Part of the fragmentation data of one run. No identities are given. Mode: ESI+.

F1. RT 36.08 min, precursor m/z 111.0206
69.0708 (4), 78.9950 (9), 87.0047 (7), 88.0049 (45), 97.0100 (100), 106.0153 (18), 111.0210 (10)

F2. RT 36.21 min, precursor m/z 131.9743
62.9300 (22), 78.9996 (4), 86.0971 (42), 88.0049 (47), 89.0026 (20), 90.9040 (15), 92.0100 (3), 97.0101 (100), 98.0077 (39), 100.0247 (8), 106.0153 (16), 107.0131 (9), 115.9643 (16), 116.9716 (3), 117.9595 (5), 118.0349 (4), 121.9664 (28), 126.9247 (3)

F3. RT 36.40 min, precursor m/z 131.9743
62.9301 (24), 86.0970 (54), 88.0048 (45), 89.0026 (10), 90.9039 (12), 92.0127 (4), 97.0101 (100), 98.0078 (46), 100.0247 (6), 106.0154 (22), 107.0129 (12), 108.9146 (6), 115.9644 (23), 116.9723 (9), 117.9600 (9), 118.0349 (5), 121.9665 (45), 126.9245 (5)

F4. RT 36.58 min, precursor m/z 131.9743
62.9300 (13), 78.9998 (3), 86.0971 (27), 88.0049 (28), 89.0025 (12), 90.9040 (4), 97.0101 (100), 98.0078 (39), 106.0152 (25), 107.0128 (10), 115.9643 (16), 116.9720 (5), 117.9600 (6), 121.9665 (18)

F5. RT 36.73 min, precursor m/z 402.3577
57.0708 (8), 59.9718 (3), 71.0863 (6), 75.9165 (4), 95.0863 (4), 104.0340 (3), 157.0158 (3), 166.9789 (9), 184.9892 (7), 194.9743 (8), 212.9838 (11), 283.2629 (100), 315.1057 (7), 323.1512 (4), 332.7296 (4), 358.1446 (9), 402.3573 (33)

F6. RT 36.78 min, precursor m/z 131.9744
62.9299 (29), 75.9149 (3), 79.0001 (5), 86.0971 (45), 88.0049 (41), 89.0027 (9), 90.9040 (15), 92.0097 (5), 97.0101 (100), 98.0078 (38), 100.0250 (8), 106.0154 (25), 107.0131 (7), 115.9646 (18), 116.9724 (5), 117.9598 (7), 118.0355 (6), 121.9664 (25)

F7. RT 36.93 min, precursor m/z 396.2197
170.8507 (4), 331.1357 (4), 333.1512 (7), 335.1664 (32), 337.1824 (64), 353.1761 (11), 355.1932 (100), 373.2028 (11)

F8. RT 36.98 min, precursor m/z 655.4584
333.1514 (6), 335.1665 (32), 336.1810 (3), 337.1822 (75), 353.1771 (11), 355.1928 (100), 373.2022 (4), 655.4608 (41)

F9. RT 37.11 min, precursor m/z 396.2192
90.9485 (3), 333.1501 (8), 335.1666 (36), 337.1825 (73), 353.1777 (11), 355.1929 (100), 373.2052 (8)

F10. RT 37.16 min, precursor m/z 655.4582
333.1506 (5), 335.1665 (26), 337.1823 (76), 353.1773 (10), 355.1928 (100), 373.2033 (6), 637.4440 (3), 655.4590 (42)

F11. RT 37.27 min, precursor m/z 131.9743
62.9299 (18), 86.0971 (45), 88.0049 (40), 89.0025 (21), 90.9039 (14), 97.0101 (100), 98.0078 (33), 99.0036 (4), 100.0249 (6), 106.0152 (21), 107.0126 (11), 115.9644 (17), 116.9722 (5), 117.9602 (6), 118.0354 (4), 121.9665 (25), 122.0196 (6), 126.9246 (3)

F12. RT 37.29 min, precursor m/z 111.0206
69.0708 (3), 78.9951 (7), 79.0000 (3), 87.0046 (4), 88.0049 (44), 97.0100 (100), 106.0152 (21), 111.0209 (10)

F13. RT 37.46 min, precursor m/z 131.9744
62.9300 (20), 78.9999 (4), 86.0971 (41), 88.0049 (34), 89.0026 (11), 90.9039 (20), 97.0101 (100), 98.0078 (32), 106.0153 (18), 107.0129 (11), 108.9141 (5), 115.9644 (17), 116.9720 (4), 117.9599 (7), 118.0346 (3), 121.9663 (25), 122.0194 (3), 126.9249 (8)

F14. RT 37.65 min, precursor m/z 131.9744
62.9300 (21), 78.9997 (3), 86.0971 (50), 88.0049 (45), 89.0027 (15), 90.9039 (31), 97.0101 (100), 98.0078 (30), 100.0248 (7), 106.0153 (24), 107.0130 (4), 108.9144 (5), 115.9646 (23), 117.9600 (6), 118.0351 (5), 121.9665 (30), 126.9246 (7)

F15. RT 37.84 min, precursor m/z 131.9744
62.9301 (13), 78.9998 (3), 86.0972 (31), 88.0048 (43), 89.0028 (11), 90.9039 (14), 97.0101 (100), 98.0077 (49), 106.0153 (34), 107.0130 (11), 108.9145 (3), 115.9644 (15), 116.9724 (6), 117.9600 (7), 121.9664 (17)

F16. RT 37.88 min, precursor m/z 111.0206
78.9950 (7), 87.0047 (4), 88.0049 (42), 97.0101 (100), 106.0152 (19), 111.0209 (9)

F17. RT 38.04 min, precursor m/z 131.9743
62.9299 (13), 78.9998 (6), 86.0972 (26), 88.0048 (43), 89.0026 (15), 90.9038 (5), 97.0100 (100), 98.0077 (43), 100.0144 (4), 106.0152 (20), 107.0129 (7), 115.9644 (17), 116.9721 (5), 117.9598 (7), 121.9666 (15)

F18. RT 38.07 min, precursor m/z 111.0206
78.9950 (9), 88.0049 (45), 97.0100 (100), 106.0153 (19), 111.0209 (15)

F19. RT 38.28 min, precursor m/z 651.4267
349.1452 (3), 351.1603 (11), 353.1754 (13), 369.1714 (9), 371.1878 (100), 651.4281 (48)

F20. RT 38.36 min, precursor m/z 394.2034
209.0631 (3), 351.1620 (12), 353.1758 (13), 369.1724 (9), 371.1879 (100)

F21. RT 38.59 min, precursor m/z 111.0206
55.0552 (7), 69.0707 (30), 78.9951 (12), 88.0048 (38), 97.0100 (100), 106.0152 (21), 111.0209 (19)

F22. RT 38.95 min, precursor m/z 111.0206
69.0707 (11), 78.9953 (12), 87.0047 (4), 88.0048 (39), 97.0100 (100), 106.0152 (18), 111.0210 (18)

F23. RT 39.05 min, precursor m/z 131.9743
62.9301 (23), 79.0000 (4), 86.0972 (41), 88.0048 (33), 89.0025 (16), 90.9039 (4), 97.0101 (100), 98.0077 (36), 100.0141 (5), 100.0251 (5), 106.0152 (27), 107.0129 (10), 109.0198 (5), 115.9642 (19), 116.9726 (6), 117.9594 (6), 118.0355 (4), 121.9663 (23)

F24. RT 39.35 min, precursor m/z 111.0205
69.0708 (4), 78.9951 (6), 88.0049 (46), 97.0101 (100), 106.0152 (21), 111.0210 (11)

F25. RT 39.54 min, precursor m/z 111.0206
69.0706 (7), 78.9951 (9), 88.0049 (42), 97.0101 (100), 106.0153 (22), 111.0210 (13)

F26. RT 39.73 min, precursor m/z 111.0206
69.0707 (5), 78.9953 (8), 88.0049 (42), 97.0101 (100), 106.0153 (20), 111.0209 (13)

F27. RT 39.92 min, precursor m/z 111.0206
69.0707 (5), 78.9952 (8), 88.0049 (40), 97.0100 (100), 106.0152 (22), 111.0210 (12)

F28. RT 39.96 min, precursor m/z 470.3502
57.0708 (31), 71.0863 (22), 80.0553 (13), 89.0604 (100), 133.0859 (27), 162.0371 (13), 166.7913 (12), 216.9978 (15), 228.7428 (11), 258.8448 (12)

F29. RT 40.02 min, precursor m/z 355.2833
50.0199 (5), 57.0708 (19), 69.0710 (7), 72.0816 (9), 72.9320 (6), 75.9165 (6), 81.0707 (8), 95.0863 (11), 109.1016 (8), 127.0370 (6), 170.8583 (7), 197.0968 (6), 229.9488 (6), 245.2256 (9), 275.9744 (6), 355.2821 (100)

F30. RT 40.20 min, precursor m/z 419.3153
57.0709 (58), 71.0864 (100), 75.0287 (5), 85.1020 (47), 103.0453 (7), 149.0234 (86), 170.8565 (7), 188.8408 (7)

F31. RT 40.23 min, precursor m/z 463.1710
57.0708 (100), 58.0742 (28), 58.0767 (6), 71.0864 (71), 72.0896 (28), 85.1019 (80), 86.1052 (23), 149.0234 (62), 150.0266 (45), 151.0281 (12), 225.0432 (11), 299.0616 (7), 395.0953 (9), 397.1140 (20), 417.1404 (17), 435.1497 (35), 440.1550 (13), 458.1624 (9)

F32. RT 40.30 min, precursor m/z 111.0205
69.0708 (7), 78.9951 (7), 88.0049 (48), 97.0100 (100), 106.0152 (19), 111.0209 (13)

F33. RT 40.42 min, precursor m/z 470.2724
50.9520 (4), 51.9860 (4), 75.9165 (6), 117.0577 (20), 144.0446 (9), 146.0597 (11), 162.0372 (79), 190.0321 (100), 212.2143 (5), 330.1759 (8), 470.2790 (9)

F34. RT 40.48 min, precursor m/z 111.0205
69.0708 (9), 78.9950 (7), 88.0049 (41), 97.0100 (100), 106.0152 (21), 111.0211 (11)

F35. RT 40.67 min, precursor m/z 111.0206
69.0708 (7), 78.9951 (8), 88.0049 (40), 97.0101 (100), 106.0152 (21), 111.0210 (14)

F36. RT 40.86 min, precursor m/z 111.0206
69.0708 (4), 78.9950 (6), 88.0049 (39), 97.0100 (100), 106.0153 (18), 111.0210 (10)

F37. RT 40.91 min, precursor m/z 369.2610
91.0145 (6), 131.9736 (5), 134.1643 (6), 280.8371 (7), 285.7990 (6), 324.3260 (95), 369.2606 (100)

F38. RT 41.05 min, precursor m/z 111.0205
69.0706 (3), 78.9951 (9), 88.0049 (38), 97.0101 (100), 106.0153 (20), 111.0210 (11)

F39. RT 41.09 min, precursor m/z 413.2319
115.8420 (6), 118.0286 (6), 170.1723 (6), 188.9835 (17), 242.0946 (15), 301.1084 (21), 303.2262 (7), 329.1718 (8), 375.3104 (7), 413.2312 (100)

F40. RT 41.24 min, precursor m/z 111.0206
78.9950 (6), 88.0049 (38), 97.0101 (100), 106.0152 (23), 111.0210 (11)

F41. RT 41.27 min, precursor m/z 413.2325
75.9187 (4), 75.9736 (4), 188.9826 (9), 195.0292 (16), 233.0810 (38), 242.0956 (24), 289.1454 (22), 301.1081 (23), 313.3547 (4), 329.1728 (7), 413.2315 (100)

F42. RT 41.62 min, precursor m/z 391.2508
57.0709 (20), 71.0863 (24), 85.0652 (3), 88.9699 (4), 130.9800 (10), 148.9903 (65), 149.0233 (100), 167.0008 (51), 167.0335 (9)

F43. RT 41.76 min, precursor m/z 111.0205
69.0707 (5), 78.9951 (9), 88.0049 (48), 97.0100 (100), 106.0153 (19), 111.0210 (14)

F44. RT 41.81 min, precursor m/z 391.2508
57.0709 (16), 71.0864 (18), 88.9699 (5), 92.0125 (3), 130.9803 (6), 148.9906 (38), 149.0234 (100), 167.0010 (27), 167.0340 (10)

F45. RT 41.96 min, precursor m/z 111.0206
78.9951 (8), 87.0047 (3), 88.0049 (36), 97.0100 (100), 106.0152 (23), 111.0211 (9)

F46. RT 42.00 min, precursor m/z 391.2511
57.0709 (15), 71.0865 (14), 130.9799 (4), 148.9905 (19), 149.0234 (100), 167.0012 (13), 167.0345 (6)

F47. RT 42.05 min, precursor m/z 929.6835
92.0081 (12), 92.0139 (12), 180.8972 (8), 321.2903 (6), 469.3294 (100), 483.3444 (98), 515.5421 (6), 683.4371 (9), 850.5656 (8)

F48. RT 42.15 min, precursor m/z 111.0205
69.0709 (6), 78.9950 (8), 88.0049 (41), 97.0101 (100), 106.0153 (19), 111.0210 (13)

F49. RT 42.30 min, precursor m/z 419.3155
57.0709 (73), 71.0864 (100), 85.1020 (61), 149.0235 (84)

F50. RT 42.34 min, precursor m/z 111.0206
69.0708 (5), 78.9953 (9), 88.0049 (43), 97.0101 (100), 106.0152 (23), 111.0209 (16)

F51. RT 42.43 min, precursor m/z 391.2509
57.0709 (15), 71.0864 (18), 130.9802 (5), 148.9904 (29), 149.0234 (100), 167.0008 (17), 167.0340 (8)

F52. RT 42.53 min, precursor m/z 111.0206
69.0707 (4), 78.9951 (8), 88.0049 (39), 97.0100 (100), 106.0152 (21), 111.0209 (13)

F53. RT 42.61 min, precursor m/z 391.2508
57.0709 (18), 71.0863 (17), 85.1019 (3), 92.0104 (3), 130.9801 (4), 148.9905 (28), 149.0233 (100), 167.0009 (15), 167.0336 (9)

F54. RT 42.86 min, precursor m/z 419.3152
57.0709 (58), 71.0864 (100), 85.1020 (54), 92.0095 (5), 113.0966 (13), 127.1487 (3), 149.0234 (94)

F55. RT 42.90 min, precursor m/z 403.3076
57.0709 (23), 71.0864 (4), 73.0292 (7), 85.1019 (3), 89.0604 (18), 133.0860 (7), 171.1379 (100)

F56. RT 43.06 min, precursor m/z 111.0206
68.0505 (4), 69.0707 (5), 70.0660 (11), 78.9950 (7), 88.0049 (54), 92.0103 (4), 97.0101 (100), 106.0153 (27), 111.0210 (9)

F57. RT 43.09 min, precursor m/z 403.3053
57.0708 (21), 73.0293 (7), 73.9184 (5), 75.9022 (4), 75.9191 (5), 80.9687 (5), 84.0900 (5), 170.8598 (7), 171.1380 (100), 291.0002 (6), 368.8293 (6)

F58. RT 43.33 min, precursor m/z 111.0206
68.0503 (4), 69.0707 (7), 70.0659 (15), 78.9949 (5), 88.0049 (40), 92.0127 (4), 94.0658 (3), 97.0101 (100), 106.0152 (21), 111.0210 (9)

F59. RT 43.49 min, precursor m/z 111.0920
69.0706 (4), 70.0659 (7), 78.9951 (5), 88.0049 (42), 94.0659 (3), 97.0101 (100), 106.0152 (20), 111.0921 (65)

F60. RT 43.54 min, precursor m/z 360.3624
57.0709 (3), 58.0661 (24), 91.0549 (57), 92.0103 (3), 170.7915 (4), 196.9744 (12), 214.9849 (23), 219.9897 (15), 238.0013 (6), 268.3000 (26), 342.3744 (3), 360.3622 (100)

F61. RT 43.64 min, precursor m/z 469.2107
57.0707 (41), 71.0864 (50), 78.9678 (100), 101.9410 (11), 106.9623 (17), 108.9782 (45), 136.9723 (96), 170.8569 (13), 329.1706 (21), 348.2560 (14), 424.8318 (15), 434.3320 (14), 447.4997 (15)

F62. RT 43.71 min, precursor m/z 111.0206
68.0503 (4), 69.0707 (4), 70.0659 (13), 78.9950 (8), 88.0049 (49), 92.0115 (3), 97.0100 (100), 106.0153 (19), 111.0210 (7)

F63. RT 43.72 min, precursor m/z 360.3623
58.0661 (22), 70.9945 (2), 75.9184 (2), 91.0549 (57), 92.0117 (2), 104.9441 (2), 116.8532 (2), 170.8579 (2), 171.1919 (2), 196.9734 (3), 214.9845 (4), 267.2215 (2), 268.2995 (28), 360.3625 (100)

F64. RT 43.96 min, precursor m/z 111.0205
61.9931 (3), 70.0659 (9), 78.9951 (4), 78.9996 (4), 88.0048 (32), 97.0100 (100), 103.9772 (3), 106.0152 (23), 111.0209 (17)

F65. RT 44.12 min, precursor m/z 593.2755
65.9195 (6), 71.0624 (4), 91.8929 (4), 133.9283 (4), 140.9352 (4), 157.8873 (4), 170.8604 (4), 201.1582 (4), 355.7812 (4), 432.7936 (4), 433.2396 (6), 447.2180 (5), 460.2243 (17), 461.2325 (13), 505.2225 (9), 525.9822 (5), 533.2531 (26), 593.2753 (100)

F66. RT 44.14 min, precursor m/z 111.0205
68.0503 (5), 70.0660 (13), 78.9951 (5), 88.0048 (45), 97.0100 (100), 106.0152 (16), 111.0208 (13)

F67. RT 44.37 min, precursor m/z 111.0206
68.0503 (4), 70.0660 (20), 78.9951 (5), 88.0048 (38), 97.0100 (100), 106.0152 (22), 111.0211 (10)

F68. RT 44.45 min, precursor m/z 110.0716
69.0457 (3), 77.9997 (5), 87.0046 (100), 96.0098 (51), 110.0716 (16)

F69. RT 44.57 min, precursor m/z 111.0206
69.0709 (5), 78.9951 (5), 78.9997 (4), 88.0048 (38), 97.0100 (100), 106.0151 (15), 111.0210 (9)

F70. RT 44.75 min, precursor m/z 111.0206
69.0707 (3), 70.0660 (9), 78.9951 (8), 88.0049 (41), 97.0101 (100), 106.0153 (22), 111.0209 (8)

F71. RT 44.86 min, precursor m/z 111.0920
70.0659 (7), 78.9952 (5), 88.0048 (38), 97.0100 (100), 106.0152 (26), 111.0920 (39)

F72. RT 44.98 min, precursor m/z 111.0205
68.0502 (7), 70.0660 (15), 78.9952 (4), 88.0049 (47), 92.0102 (3), 94.0658 (5), 97.0100 (100), 106.0152 (19), 111.0208 (6)

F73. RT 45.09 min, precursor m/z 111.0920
70.0659 (8), 78.9950 (6), 88.0048 (43), 97.0100 (100), 106.0152 (15), 111.0920 (56)

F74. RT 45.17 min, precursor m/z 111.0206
68.0504 (4), 70.0659 (15), 88.0049 (37), 94.0658 (4), 97.0100 (100), 106.0152 (18), 111.0211 (7)

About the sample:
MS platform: Q Exactive
Method: iterative inclusion list acquisition
Material: sewage sludge
Title: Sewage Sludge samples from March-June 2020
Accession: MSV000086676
